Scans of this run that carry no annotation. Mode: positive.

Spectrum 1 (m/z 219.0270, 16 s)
{"mz_values": [84.080, 104.105, 143.120, 144.102, 145.103], "intensity_values": [4, 5, 16, 100, 12]}

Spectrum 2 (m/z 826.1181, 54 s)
{"mz_values": [146.059, 188.070, 189.074, 205.095, 206.100, 211.056, 540.006, 622.029, 623.035, 624.038], "intensity_values": [2, 35, 5, 11, 3, 2, 3, 100, 14, 3]}

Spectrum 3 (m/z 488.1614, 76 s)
{"mz_values": [105.032, 180.087, 181.093, 210.045, 218.005, 228.051, 236.022, 254.034, 272.041, 310.056], "intensity_values": [13, 100, 10, 11, 5, 5, 5, 20, 7, 5]}

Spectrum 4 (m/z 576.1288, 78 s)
{"mz_values": [210.043, 218.013, 228.054, 236.023, 254.033, 272.044, 327.101, 345.112, 397.070, 415.079], "intensity_values": [29, 13, 39, 19, 100, 28, 17, 19, 19, 38]}

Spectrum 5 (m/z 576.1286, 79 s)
{"mz_values": [210.043, 218.013, 228.054, 236.022, 254.033, 272.043, 327.101, 345.112, 397.070, 415.080], "intensity_values": [28, 14, 38, 18, 100, 27, 19, 17, 22, 39]}

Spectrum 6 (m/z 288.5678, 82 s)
{"mz_values": [105.033, 106.039, 174.022, 192.032, 210.042, 214.040, 218.011, 228.054, 236.024, 254.032], "intensity_values": [100, 14, 34, 49, 88, 12, 13, 79, 12, 20]}

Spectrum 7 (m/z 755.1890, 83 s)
{"mz_values": [236.022, 254.032, 272.041, 327.099, 345.110, 371.090, 397.070, 398.074, 415.081, 416.084], "intensity_values": [5, 31, 8, 8, 9, 7, 45, 9, 100, 22]}

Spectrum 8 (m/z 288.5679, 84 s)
{"mz_values": [105.033, 174.022, 192.032, 210.042, 211.046, 214.040, 215.023, 228.054, 229.060, 254.034], "intensity_values": [85, 33, 40, 100, 12, 12, 8, 75, 9, 22]}

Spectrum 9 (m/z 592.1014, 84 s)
{"mz_values": [105.032, 118.065, 300.032, 325.062, 326.069, 327.043, 328.052, 343.073, 355.046, 357.052], "intensity_values": [25, 29, 14, 100, 14, 22, 33, 42, 19, 74]}

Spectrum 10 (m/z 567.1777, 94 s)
{"mz_values": [178.037, 259.073, 260.064, 277.026, 277.085, 278.089, 279.079, 303.072, 344.127, 345.122], "intensity_values": [6, 32, 6, 4, 100, 17, 5, 8, 9, 5]}

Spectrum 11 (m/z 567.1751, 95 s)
{"mz_values": [97.990, 236.066, 259.075, 277.085, 278.088, 287.093, 300.105, 303.070, 344.131, 479.191], "intensity_values": [5, 6, 39, 100, 15, 5, 8, 11, 5, 5]}

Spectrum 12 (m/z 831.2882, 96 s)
{"mz_values": [259.075, 277.084, 278.087, 344.128, 395.122, 462.171, 479.192, 523.182, 567.177, 568.180], "intensity_values": [26, 100, 13, 48, 9, 9, 29, 23, 91, 30]}

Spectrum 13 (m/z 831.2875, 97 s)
{"mz_values": [259.073, 277.086, 278.085, 344.127, 345.124, 479.197, 480.198, 523.185, 567.177, 568.179], "intensity_values": [36, 100, 10, 50, 11, 20, 11, 20, 94, 31]}

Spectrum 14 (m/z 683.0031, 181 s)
{"mz_values": [126.055, 136.038, 138.056, 144.064, 167.033, 186.075, 196.060, 197.045, 274.092, 292.103], "intensity_values": [34, 21, 33, 44, 31, 22, 23, 34, 100, 35]}

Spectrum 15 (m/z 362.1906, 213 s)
{"mz_values": [83.048, 88.049, 113.092, 135.115, 163.027, 185.073, 207.051, 251.080, 277.095], "intensity_values": [26, 30, 28, 72, 39, 24, 36, 65, 100]}

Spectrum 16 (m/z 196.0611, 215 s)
{"mz_values": [93.068, 104.047, 105.057, 107.050, 111.042, 135.044, 149.021, 160.039, 178.048, 179.046], "intensity_values": [5, 20, 6, 11, 10, 10, 7, 19, 100, 7]}

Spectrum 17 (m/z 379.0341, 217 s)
{"mz_values": [142.004, 204.021, 229.967, 251.081, 273.009, 275.007, 301.006, 303.004, 329.000, 330.994], "intensity_values": [55, 22, 22, 17, 79, 17, 48, 19, 100, 35]}

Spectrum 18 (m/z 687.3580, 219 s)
{"mz_values": [129.104, 155.078, 226.113, 454.986, 687.360], "intensity_values": [4, 3, 4, 4, 100]}

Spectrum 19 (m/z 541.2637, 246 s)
{"mz_values": [149.134, 243.176, 253.198, 269.191, 271.205, 299.200, 311.199, 329.210, 330.214, 347.220], "intensity_values": [12, 12, 13, 20, 22, 15, 34, 100, 24, 64]}

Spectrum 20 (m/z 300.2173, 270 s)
{"mz_values": [100.074, 128.070, 142.087, 147.115, 169.089, 188.090, 189.095, 212.127, 254.214, 300.215], "intensity_values": [30, 92, 100, 6, 8, 17, 9, 6, 12, 7]}

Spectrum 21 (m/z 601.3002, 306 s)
{"mz_values": [285.124, 299.140, 300.141, 313.153, 390.174, 445.197, 476.217, 477.224, 478.232, 582.249], "intensity_values": [28, 100, 26, 28, 15, 13, 72, 62, 30, 14]}

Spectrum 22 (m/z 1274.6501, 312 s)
{"mz_values": [129.098, 230.113, 231.117, 358.170, 359.168, 462.223, 575.299, 729.275, 761.401, 874.484], "intensity_values": [13, 100, 16, 65, 19, 34, 28, 13, 13, 15]}

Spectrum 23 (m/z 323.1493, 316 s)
{"mz_values": [118.998, 133.026, 135.047, 136.039, 149.023, 163.038, 163.081, 164.042], "intensity_values": [9, 12, 8, 4, 31, 100, 4, 17]}

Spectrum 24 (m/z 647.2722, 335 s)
{"mz_values": [115.041, 255.108, 286.127, 299.137, 300.142, 301.111, 327.130, 441.161, 443.173, 647.270], "intensity_values": [7, 13, 10, 100, 26, 10, 9, 11, 13, 19]}

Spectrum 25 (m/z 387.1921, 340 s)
{"mz_values": [101.062, 175.015, 176.023, 199.051, 220.960, 231.083, 256.989, 275.069, 276.078, 331.130], "intensity_values": [4, 100, 4, 3, 3, 14, 3, 10, 3, 24]}

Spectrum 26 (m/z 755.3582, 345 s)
{"mz_values": [120.084, 184.072, 185.075, 186.086, 215.097, 270.197, 341.147, 437.191, 438.190, 439.192], "intensity_values": [7, 100, 8, 5, 4, 4, 7, 86, 27, 10]}

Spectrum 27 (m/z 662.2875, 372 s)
{"mz_values": [120.079, 129.100, 184.074, 300.149, 301.155, 313.155, 314.160, 315.164, 341.149, 662.294], "intensity_values": [9, 25, 15, 12, 14, 100, 18, 8, 9, 14]}

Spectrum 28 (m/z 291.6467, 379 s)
{"mz_values": [104.104, 124.998, 131.001, 136.930, 149.012, 180.954, 184.071, 190.963, 198.968, 216.978], "intensity_values": [20, 23, 11, 11, 14, 15, 100, 41, 16, 38]}

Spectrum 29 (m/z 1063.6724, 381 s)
{"mz_values": [104.106, 184.073, 502.329, 520.339, 521.343, 526.330, 542.321, 544.339, 545.343, 1063.671], "intensity_values": [25, 46, 6, 100, 26, 5, 10, 94, 27, 18]}

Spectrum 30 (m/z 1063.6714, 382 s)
{"mz_values": [104.107, 184.073, 483.251, 520.340, 521.342, 542.322, 543.328, 544.343, 545.345, 1063.666], "intensity_values": [41, 80, 28, 94, 36, 47, 12, 100, 31, 13]}

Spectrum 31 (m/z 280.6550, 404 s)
{"mz_values": [104.107, 112.991, 124.998, 162.948, 172.952, 184.073, 190.963, 198.967, 216.978, 228.976], "intensity_values": [48, 17, 36, 18, 26, 100, 58, 18, 68, 19]}

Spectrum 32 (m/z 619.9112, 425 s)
{"mz_values": [351.960, 393.971, 413.979, 415.975, 455.989, 475.996, 477.989, 540.007, 541.010, 558.019], "intensity_values": [10, 22, 10, 13, 20, 17, 31, 100, 12, 33]}

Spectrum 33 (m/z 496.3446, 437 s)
{"mz_values": [104.106, 125.000, 184.072, 186.087, 281.047, 283.048, 299.062, 300.060, 301.054, 478.330], "intensity_values": [21, 5, 100, 6, 6, 6, 43, 22, 8, 6]}

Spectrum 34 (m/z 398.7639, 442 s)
{"mz_values": [125.000, 163.016, 184.072, 311.296, 313.207, 319.192, 337.204, 338.209, 339.221, 355.219], "intensity_values": [14, 23, 26, 44, 17, 29, 100, 14, 24, 16]}

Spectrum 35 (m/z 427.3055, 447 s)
{"mz_values": [171.011, 184.074, 216.973, 253.072, 262.254, 264.265, 337.208, 343.196, 344.192, 427.306], "intensity_values": [7, 15, 8, 6, 7, 10, 15, 16, 9, 100]}

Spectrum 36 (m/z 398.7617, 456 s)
{"mz_values": [125.001, 163.016, 184.073, 216.976, 313.204, 319.198, 321.197, 337.206, 338.208, 339.221], "intensity_values": [22, 11, 35, 14, 18, 24, 10, 100, 22, 18]}

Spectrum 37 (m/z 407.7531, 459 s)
{"mz_values": [125.000, 163.014, 170.992, 174.992, 181.028, 184.073, 189.006, 262.253, 264.270, 334.172], "intensity_values": [17, 32, 9, 9, 9, 100, 17, 18, 14, 11]}

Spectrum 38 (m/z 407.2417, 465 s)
{"mz_values": [86.097, 124.997, 163.014, 174.991, 184.074, 189.005, 262.255, 264.270, 335.165, 407.242], "intensity_values": [8, 15, 16, 10, 100, 14, 14, 11, 8, 98]}

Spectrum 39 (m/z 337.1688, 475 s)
{"mz_values": [131.000, 140.985, 143.002, 149.009, 170.998, 174.989, 184.073, 185.012, 189.004, 199.026], "intensity_values": [34, 46, 26, 26, 24, 77, 33, 30, 100, 27]}

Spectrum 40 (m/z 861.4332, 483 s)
{"mz_values": [133.084, 147.047, 147.105, 184.073, 225.046, 268.001, 284.001, 502.332, 577.522, 861.436], "intensity_values": [7, 11, 7, 78, 8, 16, 18, 7, 9, 100]}

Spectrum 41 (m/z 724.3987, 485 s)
{"mz_values": [145.068, 147.047, 184.074, 189.092, 191.073, 225.044, 542.491, 543.493, 666.488, 667.487], "intensity_values": [24, 100, 62, 22, 24, 20, 76, 21, 40, 21]}

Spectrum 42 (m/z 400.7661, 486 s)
{"mz_values": [124.998, 163.017, 184.073, 185.075, 264.267, 265.269, 272.994, 331.221, 337.209, 339.224], "intensity_values": [10, 8, 100, 10, 11, 8, 9, 9, 19, 14]}

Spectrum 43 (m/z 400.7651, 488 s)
{"mz_values": [124.998, 163.014, 184.075, 216.977, 247.936, 264.268, 331.217, 337.205, 338.207, 339.219], "intensity_values": [16, 11, 100, 13, 10, 26, 14, 25, 11, 12]}

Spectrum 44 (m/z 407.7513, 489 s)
{"mz_values": [98.986, 125.001, 163.015, 174.990, 184.074, 185.010, 185.077, 189.006, 263.254, 264.267], "intensity_values": [8, 19, 26, 10, 100, 7, 11, 18, 6, 15]}

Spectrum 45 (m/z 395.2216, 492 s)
{"mz_values": [116.981, 170.996, 173.011, 174.990, 176.992, 177.005, 189.006, 190.012, 191.021, 203.025], "intensity_values": [32, 29, 29, 100, 25, 26, 90, 20, 29, 28]}

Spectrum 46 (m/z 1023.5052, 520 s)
{"mz_values": [147.048, 167.054, 184.075, 191.073, 235.093, 236.109, 262.254, 378.918, 518.490, 1023.507], "intensity_values": [15, 5, 3, 7, 3, 3, 8, 4, 5, 100]}

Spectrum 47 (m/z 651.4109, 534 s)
{"mz_values": [184.074, 185.080, 593.320, 595.357, 649.383, 651.408], "intensity_values": [28, 5, 4, 5, 6, 100]}

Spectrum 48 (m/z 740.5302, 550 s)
{"mz_values": [95.087, 184.073, 185.078, 203.180, 313.273, 314.281, 330.286, 599.503, 600.505, 603.532], "intensity_values": [9, 100, 8, 20, 47, 6, 6, 64, 32, 7]}

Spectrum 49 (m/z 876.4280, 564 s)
{"mz_values": [133.085, 147.047, 166.092, 175.098, 177.113, 184.073, 189.094, 191.075, 305.979, 876.421], "intensity_values": [13, 36, 5, 6, 14, 100, 13, 15, 7, 15]}

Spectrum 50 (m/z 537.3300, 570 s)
{"mz_values": [251.048, 253.042, 254.043, 282.280, 309.106, 310.108, 365.169, 366.171, 421.221, 499.276], "intensity_values": [8, 100, 13, 50, 96, 20, 89, 18, 8, 16]}

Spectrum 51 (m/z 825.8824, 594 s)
{"mz_values": [133.086, 145.069, 147.048, 165.056, 177.110, 184.073, 185.077, 191.075, 195.050, 825.879], "intensity_values": [19, 12, 24, 12, 12, 100, 13, 15, 14, 47]}

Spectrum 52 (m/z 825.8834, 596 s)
{"mz_values": [133.086, 145.068, 147.046, 177.108, 178.113, 184.074, 185.076, 191.073, 235.097, 825.883], "intensity_values": [10, 7, 23, 8, 8, 100, 10, 12, 7, 48]}

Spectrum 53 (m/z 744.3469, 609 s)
{"mz_values": [181.024, 184.072, 185.074, 283.180, 331.104, 355.069, 601.507, 603.532, 604.547, 744.352], "intensity_values": [5, 100, 14, 6, 8, 6, 5, 19, 12, 5]}

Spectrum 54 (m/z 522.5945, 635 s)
{"mz_values": [265.270, 522.595], "intensity_values": [5, 100]}

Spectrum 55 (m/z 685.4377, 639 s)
{"mz_values": [649.123, 685.444], "intensity_values": [1, 100]}

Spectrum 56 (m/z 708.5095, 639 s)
{"mz_values": [439.201, 495.263, 496.268, 497.269, 551.325, 552.331, 607.389, 608.398, 663.452, 664.452], "intensity_values": [22, 100, 27, 13, 88, 37, 57, 20, 52, 28]}

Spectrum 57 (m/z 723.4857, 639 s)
{"mz_values": [495.268, 496.270, 551.331, 552.334, 607.389, 608.409, 663.452, 664.451, 685.435, 686.438], "intensity_values": [50, 13, 50, 15, 30, 12, 17, 10, 100, 30]}

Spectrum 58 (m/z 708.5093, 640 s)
{"mz_values": [439.198, 495.265, 496.267, 551.328, 552.327, 607.389, 608.392, 609.395, 663.455, 664.455], "intensity_values": [24, 100, 31, 94, 45, 78, 35, 7, 39, 22]}

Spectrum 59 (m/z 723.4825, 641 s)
{"mz_values": [495.264, 496.265, 551.324, 552.334, 607.392, 608.394, 663.453, 664.453, 685.433, 686.430], "intensity_values": [40, 18, 46, 16, 31, 20, 17, 7, 100, 17]}

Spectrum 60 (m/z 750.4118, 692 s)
{"mz_values": [709.296, 709.381, 710.249, 710.383, 711.294, 711.390, 712.388], "intensity_values": [8, 100, 5, 47, 7, 46, 17]}

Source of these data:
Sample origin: Homo sapiens
Instrument: maXis
Study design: Plasma from patients with Staphylococcus aureus infection was profiled by untargeted LC-MS/MS to find infection biomarkers.
Sample: material: plasma
Study: S aureus infection biomarkers
